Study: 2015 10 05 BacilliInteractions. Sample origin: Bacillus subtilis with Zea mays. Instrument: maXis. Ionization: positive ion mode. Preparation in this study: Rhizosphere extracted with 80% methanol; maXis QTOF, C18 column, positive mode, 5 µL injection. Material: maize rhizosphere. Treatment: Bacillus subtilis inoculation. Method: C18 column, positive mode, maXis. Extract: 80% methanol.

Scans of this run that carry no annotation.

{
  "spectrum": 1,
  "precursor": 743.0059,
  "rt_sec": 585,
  "peaks": [[102.069,34.7],[117.092,46.2],[124.081,100.0],[146.094,69.1],[168.109,36.1],[409.269,55.5],[438.288,32.4],[496.330,38.1],[505.337,42.1],[554.373,28.1]]
}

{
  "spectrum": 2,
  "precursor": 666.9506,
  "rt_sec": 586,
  "peaks": [[102.068,100.0],[117.092,66.7],[124.081,62.7],[133.087,59.6],[146.094,63.3],[166.091,73.6],[177.115,47.3],[389.255,41.4],[447.299,52.0],[563.378,71.4]]
}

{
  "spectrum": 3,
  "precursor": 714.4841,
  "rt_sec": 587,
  "peaks": [[102.069,42.2],[124.082,57.4],[133.087,39.3],[146.095,100.0],[168.110,53.0],[190.123,78.7],[193.113,35.8],[447.297,36.1],[563.380,45.6],[621.420,48.2]]
}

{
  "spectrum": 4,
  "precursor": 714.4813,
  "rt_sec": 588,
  "peaks": [[102.069,59.9],[124.082,63.4],[146.095,100.0],[168.109,67.9],[177.113,43.8],[190.122,37.1],[193.113,47.0],[389.252,38.8],[563.380,46.9],[621.423,61.2]]
}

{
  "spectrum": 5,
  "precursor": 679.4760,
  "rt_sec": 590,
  "peaks": [[102.067,38.8],[115.076,39.3],[117.090,48.5],[124.080,59.6],[146.093,54.2],[157.121,100.0],[168.107,33.3],[190.119,41.3],[371.241,38.7],[429.282,32.4]]
}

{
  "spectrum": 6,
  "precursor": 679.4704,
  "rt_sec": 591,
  "peaks": [[99.079,30.5],[102.066,64.5],[115.074,31.3],[117.091,60.7],[124.080,28.0],[146.093,31.8],[157.121,100.0],[177.114,30.5],[371.240,43.4],[429.279,32.3]]
}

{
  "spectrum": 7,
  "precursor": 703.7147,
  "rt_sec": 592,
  "peaks": [[102.067,57.1],[117.090,41.5],[124.079,88.0],[133.085,53.9],[146.092,100.0],[168.103,42.4],[177.109,52.2],[313.196,45.4],[380.241,47.5],[467.302,44.0]]
}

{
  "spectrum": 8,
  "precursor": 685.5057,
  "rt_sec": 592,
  "peaks": [[99.080,34.8],[102.066,53.1],[117.090,41.9],[124.080,50.0],[133.084,32.8],[146.092,60.6],[157.121,100.0],[168.106,47.5],[215.164,40.6],[233.172,51.5]]
}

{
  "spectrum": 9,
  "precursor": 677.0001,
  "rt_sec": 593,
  "peaks": [[102.066,24.3],[117.090,26.4],[124.081,29.6],[146.094,35.1],[157.122,100.0],[215.162,30.5],[233.174,52.0],[371.239,24.6],[563.374,27.6],[621.417,27.9]]
}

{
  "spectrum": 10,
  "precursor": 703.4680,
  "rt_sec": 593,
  "peaks": [[117.091,41.9],[124.080,100.0],[133.085,31.6],[146.093,86.6],[177.111,41.9],[190.118,43.3],[380.247,37.1],[505.333,64.3],[563.376,34.1],[621.414,47.4]]
}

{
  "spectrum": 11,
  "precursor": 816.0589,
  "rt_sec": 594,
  "peaks": [[80.055,8.8],[115.073,8.4],[117.092,15.2],[146.093,7.7],[172.095,7.0],[190.125,7.2],[233.183,12.9],[496.331,7.3],[814.553,9.9],[816.059,100.0]]
}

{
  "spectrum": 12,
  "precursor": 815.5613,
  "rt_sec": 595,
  "peaks": [[115.078,11.4],[117.091,15.1],[124.081,8.2],[133.088,7.5],[166.092,7.6],[215.147,10.0],[371.241,8.2],[679.460,7.4],[774.245,8.5],[815.559,100.0]]
}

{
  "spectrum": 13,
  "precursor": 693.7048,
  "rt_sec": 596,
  "peaks": [[102.069,15.0],[117.091,14.9],[124.082,24.7],[146.094,19.0],[168.107,18.6],[690.473,73.3],[690.973,100.0],[691.474,50.6],[691.979,16.7],[693.701,25.3]]
}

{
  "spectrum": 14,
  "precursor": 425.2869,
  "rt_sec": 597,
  "peaks": [[87.049,13.7],[116.976,12.1],[122.077,8.9],[151.095,14.0],[208.872,10.6],[254.100,16.8],[343.256,8.5],[345.156,8.5],[423.258,11.6],[425.288,100.0]]
}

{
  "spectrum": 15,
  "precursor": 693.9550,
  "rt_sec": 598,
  "peaks": [[124.081,82.7],[146.094,100.0],[166.092,52.9],[168.108,47.3],[389.249,45.6],[467.312,60.1],[679.460,46.3],[690.475,66.2],[690.974,95.8],[693.949,79.2]]
}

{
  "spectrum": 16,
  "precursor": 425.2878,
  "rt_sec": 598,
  "peaks": [[172.101,9.5],[173.097,9.0],[178.054,12.4],[250.983,9.8],[254.101,11.0],[309.050,10.8],[353.187,9.1],[355.193,18.1],[423.224,15.4],[425.286,100.0]]
}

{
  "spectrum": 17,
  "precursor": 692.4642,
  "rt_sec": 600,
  "peaks": [[102.068,57.9],[117.092,83.9],[146.094,65.2],[168.109,66.0],[177.115,53.3],[186.126,44.9],[409.269,73.5],[563.375,49.3],[621.419,72.8],[690.471,100.0]]
}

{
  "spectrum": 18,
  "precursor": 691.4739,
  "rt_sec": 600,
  "peaks": [[102.069,87.7],[117.092,66.2],[124.082,62.4],[146.095,91.4],[175.133,100.0],[177.113,73.6],[389.251,88.7],[563.380,75.1],[621.415,70.7],[679.459,69.7]]
}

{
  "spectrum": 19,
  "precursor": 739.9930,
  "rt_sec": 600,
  "peaks": [[102.068,60.2],[124.081,80.7],[146.094,61.0],[168.107,100.0],[186.125,96.2],[351.231,90.8],[409.269,80.7],[563.376,64.3],[621.424,64.1],[737.497,72.3]]
}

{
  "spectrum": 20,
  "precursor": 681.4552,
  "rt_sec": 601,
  "peaks": [[124.081,69.5],[133.088,52.2],[146.094,100.0],[168.108,52.7],[177.112,69.0],[190.120,81.8],[193.113,68.3],[380.250,47.9],[447.291,69.3],[679.457,76.5]]
}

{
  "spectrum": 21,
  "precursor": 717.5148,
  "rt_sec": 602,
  "peaks": [[102.068,81.1],[124.081,100.0],[146.094,90.2],[157.123,97.4],[164.098,56.6],[168.107,54.4],[175.131,50.6],[193.111,52.3],[447.292,41.8],[679.458,57.2]]
}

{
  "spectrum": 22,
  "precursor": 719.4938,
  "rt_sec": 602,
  "peaks": [[117.090,6.3],[124.081,8.0],[146.096,6.3],[157.124,9.2],[168.110,6.4],[193.112,6.5],[409.267,4.9],[505.333,4.8],[563.379,6.9],[719.493,100.0]]
}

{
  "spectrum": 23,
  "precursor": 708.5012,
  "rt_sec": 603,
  "peaks": [[102.069,58.7],[115.076,39.0],[117.093,34.2],[124.082,64.3],[146.096,82.5],[157.124,100.0],[168.110,32.4],[186.125,36.0],[190.120,32.4],[215.164,30.3]]
}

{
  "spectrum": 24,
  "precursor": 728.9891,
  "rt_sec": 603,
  "peaks": [[124.081,100.0],[146.095,94.5],[168.109,89.6],[177.113,65.2],[190.121,66.5],[313.200,69.1],[438.286,63.1],[447.292,80.4],[496.331,72.1],[563.373,94.3]]
}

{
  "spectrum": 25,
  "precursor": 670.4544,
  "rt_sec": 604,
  "peaks": [[102.068,68.2],[117.093,39.6],[124.081,100.0],[133.087,37.5],[146.095,81.6],[168.110,57.3],[190.121,37.3],[505.333,51.2],[563.380,38.7],[621.422,48.5]]
}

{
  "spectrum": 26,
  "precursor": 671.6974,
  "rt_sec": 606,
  "peaks": [[102.069,100.0],[117.094,44.7],[124.082,50.2],[146.096,81.0],[168.108,57.4],[186.126,45.5],[190.122,45.3],[438.289,42.8],[554.377,40.6],[671.688,58.9]]
}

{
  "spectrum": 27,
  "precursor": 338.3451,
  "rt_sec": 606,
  "peaks": [[75.103,82.1],[83.052,65.1],[88.079,76.4],[93.072,76.4],[97.067,78.3],[114.090,98.1],[119.089,67.0],[150.139,72.7],[172.090,76.4],[338.344,100.0]]
}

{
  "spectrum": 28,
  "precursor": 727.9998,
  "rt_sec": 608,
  "peaks": [[102.067,57.9],[124.080,95.3],[146.093,100.0],[157.103,88.3],[168.108,82.0],[177.114,54.9],[190.120,95.3],[193.114,61.3],[409.271,61.7],[525.353,62.8]]
}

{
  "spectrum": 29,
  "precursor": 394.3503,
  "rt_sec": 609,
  "peaks": [[97.104,1.9],[134.098,13.1],[135.100,2.2],[172.098,1.6],[251.169,3.5],[311.174,1.7],[322.256,23.8],[323.260,8.5],[324.263,2.3],[394.350,100.0]]
}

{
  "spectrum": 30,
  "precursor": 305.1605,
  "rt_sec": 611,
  "peaks": [[81.070,11.7],[107.045,10.1],[131.962,10.5],[132.910,11.1],[152.964,10.5],[210.094,11.7],[228.861,11.3],[257.009,11.5],[303.141,26.3],[305.162,100.0]]
}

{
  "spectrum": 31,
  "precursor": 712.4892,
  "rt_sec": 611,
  "peaks": [[102.068,95.6],[117.091,63.0],[124.082,80.1],[146.097,72.6],[157.105,47.3],[168.107,66.2],[190.122,100.0],[496.836,44.9],[554.371,46.0],[621.420,62.2]]
}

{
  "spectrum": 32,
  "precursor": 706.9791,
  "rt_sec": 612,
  "peaks": [[102.069,67.3],[124.083,85.5],[146.096,100.0],[168.110,51.3],[186.126,53.7],[193.114,55.6],[389.252,47.0],[563.383,47.4],[621.422,45.0],[679.469,45.7]]
}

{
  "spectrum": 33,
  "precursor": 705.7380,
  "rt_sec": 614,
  "peaks": [[102.069,100.0],[117.092,73.1],[124.083,74.2],[146.096,65.1],[177.114,44.6],[380.249,42.8],[438.294,44.5],[447.300,43.3],[505.341,43.8],[679.469,49.8]]
}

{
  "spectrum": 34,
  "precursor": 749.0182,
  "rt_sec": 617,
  "peaks": [[102.069,9.7],[124.082,10.9],[146.096,8.6],[157.125,9.3],[168.109,9.4],[177.117,10.5],[190.123,7.0],[215.164,11.1],[563.388,7.1],[749.020,100.0]]
}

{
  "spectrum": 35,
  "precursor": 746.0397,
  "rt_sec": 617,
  "peaks": [[102.068,86.0],[117.093,66.6],[124.082,77.1],[157.125,100.0],[168.109,81.8],[206.141,50.8],[215.169,53.2],[371.239,56.1],[505.339,52.1],[525.355,49.0]]
}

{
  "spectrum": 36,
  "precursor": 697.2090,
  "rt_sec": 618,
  "peaks": [[117.093,76.9],[124.082,97.8],[146.097,68.9],[193.114,57.1],[380.249,60.0],[389.255,75.2],[447.297,70.9],[496.334,58.4],[679.463,66.3],[697.212,100.0]]
}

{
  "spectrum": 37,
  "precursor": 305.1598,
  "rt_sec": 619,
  "peaks": [[98.071,8.6],[114.091,10.3],[123.086,9.7],[132.962,7.7],[173.108,8.0],[189.997,8.2],[205.104,7.7],[207.130,10.2],[303.145,10.7],[305.159,100.0]]
}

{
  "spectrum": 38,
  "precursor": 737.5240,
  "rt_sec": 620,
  "peaks": [[102.068,81.1],[117.089,44.4],[124.081,54.9],[144.080,48.7],[146.095,60.9],[157.125,100.0],[168.107,74.6],[186.126,44.1],[190.123,65.5],[207.789,43.2]]
}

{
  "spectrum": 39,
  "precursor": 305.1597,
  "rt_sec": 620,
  "peaks": [[79.058,10.3],[124.091,10.0],[127.977,8.5],[131.973,8.9],[153.064,9.4],[220.868,8.6],[226.072,10.3],[292.217,13.4],[303.139,12.8],[305.158,100.0]]
}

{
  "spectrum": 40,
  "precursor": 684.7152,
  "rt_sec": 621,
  "peaks": [[124.082,65.8],[146.095,100.0],[168.108,68.8],[190.123,59.9],[313.202,77.8],[389.256,76.3],[409.268,58.6],[447.300,65.8],[505.338,56.1],[683.114,68.8]]
}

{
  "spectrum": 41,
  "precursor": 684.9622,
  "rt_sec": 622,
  "peaks": [[102.068,60.4],[117.092,60.7],[124.081,66.2],[146.095,100.0],[168.108,71.6],[380.250,70.6],[389.250,67.7],[409.270,62.5],[505.337,61.2],[679.466,75.7]]
}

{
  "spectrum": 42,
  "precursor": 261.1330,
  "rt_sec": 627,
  "peaks": [[101.058,13.4],[107.075,13.0],[126.095,14.1],[136.853,11.7],[148.090,11.7],[175.067,12.6],[190.878,19.0],[208.881,15.6],[234.081,11.9],[261.133,100.0]]
}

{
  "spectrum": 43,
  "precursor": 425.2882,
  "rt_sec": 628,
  "peaks": [[126.971,8.8],[128.987,8.8],[143.090,9.0],[172.098,15.0],[192.109,8.5],[254.101,9.0],[269.066,10.1],[355.186,9.0],[407.267,8.3],[425.288,100.0]]
}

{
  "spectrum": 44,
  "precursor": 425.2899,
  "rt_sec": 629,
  "peaks": [[96.971,10.0],[101.061,9.1],[173.102,12.8],[253.143,10.0],[255.102,12.4],[257.106,12.2],[278.135,9.4],[307.103,10.9],[355.200,9.7],[425.288,100.0]]
}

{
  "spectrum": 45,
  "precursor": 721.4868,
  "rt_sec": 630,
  "peaks": [[117.091,64.8],[124.081,85.4],[133.086,69.0],[186.126,71.3],[193.110,61.2],[438.290,53.4],[447.295,67.2],[467.310,53.4],[679.463,100.0],[680.457,56.0]]
}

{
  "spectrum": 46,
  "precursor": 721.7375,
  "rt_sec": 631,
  "peaks": [[124.082,100.0],[146.094,72.0],[186.124,65.9],[193.111,84.9],[409.269,55.2],[438.285,67.9],[447.295,66.5],[496.330,76.4],[505.337,48.9],[679.455,87.6]]
}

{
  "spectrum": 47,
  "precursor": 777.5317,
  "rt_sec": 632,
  "peaks": [[146.096,16.3],[157.121,10.8],[177.117,11.7],[190.125,11.7],[221.145,12.7],[351.219,12.1],[371.243,11.7],[380.254,12.4],[606.385,11.3],[777.531,100.0]]
}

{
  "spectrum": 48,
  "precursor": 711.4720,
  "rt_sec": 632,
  "peaks": [[102.070,56.5],[146.094,52.2],[168.107,67.3],[207.790,50.6],[380.250,52.7],[409.266,54.3],[438.284,73.2],[621.421,52.5],[679.459,100.0],[711.471,52.2]]
}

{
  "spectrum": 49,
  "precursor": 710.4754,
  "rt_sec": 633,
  "peaks": [[124.082,65.5],[146.095,100.0],[168.106,88.3],[380.247,99.7],[389.254,63.5],[438.282,58.1],[496.327,69.5],[505.333,57.8],[525.350,59.3],[621.417,68.1]]
}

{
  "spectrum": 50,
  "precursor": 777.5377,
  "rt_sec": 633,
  "peaks": [[117.089,11.1],[146.092,16.1],[157.121,20.2],[168.108,16.8],[177.120,11.7],[193.114,11.7],[295.198,11.4],[313.191,13.1],[454.655,11.7],[777.534,100.0]]
}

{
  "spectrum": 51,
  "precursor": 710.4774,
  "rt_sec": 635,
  "peaks": [[124.081,97.3],[146.095,94.6],[177.114,99.2],[186.127,74.5],[380.245,100.0],[389.253,86.1],[409.265,76.1],[429.289,73.3],[447.293,88.4],[621.421,89.2]]
}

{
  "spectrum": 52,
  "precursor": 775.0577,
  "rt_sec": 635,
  "peaks": [[80.053,40.2],[115.077,73.2],[146.098,43.0],[157.123,100.0],[206.138,66.5],[221.790,45.2],[316.691,40.2],[380.251,53.1],[445.293,42.5],[707.800,47.5]]
}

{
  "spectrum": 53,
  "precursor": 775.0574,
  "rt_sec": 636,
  "peaks": [[61.992,20.1],[133.088,24.5],[157.122,100.0],[164.098,21.9],[172.122,22.9],[215.163,21.4],[254.111,19.8],[389.248,22.7],[527.349,20.1],[769.427,21.6]]
}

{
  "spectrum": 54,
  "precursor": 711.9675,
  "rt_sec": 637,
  "peaks": [[102.068,88.0],[117.093,62.6],[186.127,60.2],[193.113,59.8],[389.251,59.1],[400.258,65.0],[438.289,61.2],[563.377,70.1],[679.459,57.1],[711.968,100.0]]
}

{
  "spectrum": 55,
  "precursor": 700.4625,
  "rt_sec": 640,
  "peaks": [[124.081,41.7],[175.133,56.1],[190.119,43.3],[193.112,45.4],[380.246,47.8],[389.258,61.2],[409.268,55.6],[438.284,44.1],[679.463,42.0],[700.456,100.0]]
}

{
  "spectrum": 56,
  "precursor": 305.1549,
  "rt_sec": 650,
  "peaks": [[107.050,7.3],[120.061,10.2],[130.085,8.1],[153.018,8.4],[167.994,8.2],[221.007,8.1],[233.890,7.9],[238.059,7.9],[303.142,27.5],[305.158,100.0]]
}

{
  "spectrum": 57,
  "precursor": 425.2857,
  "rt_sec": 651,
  "peaks": [[112.077,11.5],[172.094,14.5],[255.099,11.2],[256.078,8.7],[257.081,10.6],[272.144,9.1],[296.138,11.0],[320.205,10.4],[355.183,11.8],[425.287,100.0]]
}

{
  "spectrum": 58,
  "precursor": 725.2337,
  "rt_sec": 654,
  "peaks": [[102.066,67.6],[186.123,83.2],[247.835,95.0],[380.243,83.2],[438.290,100.0],[467.305,93.7],[496.323,73.1],[503.316,91.2],[505.331,83.6],[525.348,84.9]]
}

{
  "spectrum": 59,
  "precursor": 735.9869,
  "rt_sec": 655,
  "peaks": [[146.096,100.0],[331.211,43.4],[342.225,46.4],[371.228,40.1],[380.240,42.8],[409.266,72.8],[438.279,59.1],[583.883,42.6],[621.414,39.0],[679.457,42.8]]
}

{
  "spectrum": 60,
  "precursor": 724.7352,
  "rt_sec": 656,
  "peaks": [[117.090,50.6],[133.084,51.5],[168.108,76.7],[215.146,83.7],[342.217,52.2],[380.244,85.1],[389.252,100.0],[438.284,67.1],[447.292,57.1],[583.374,48.7]]
}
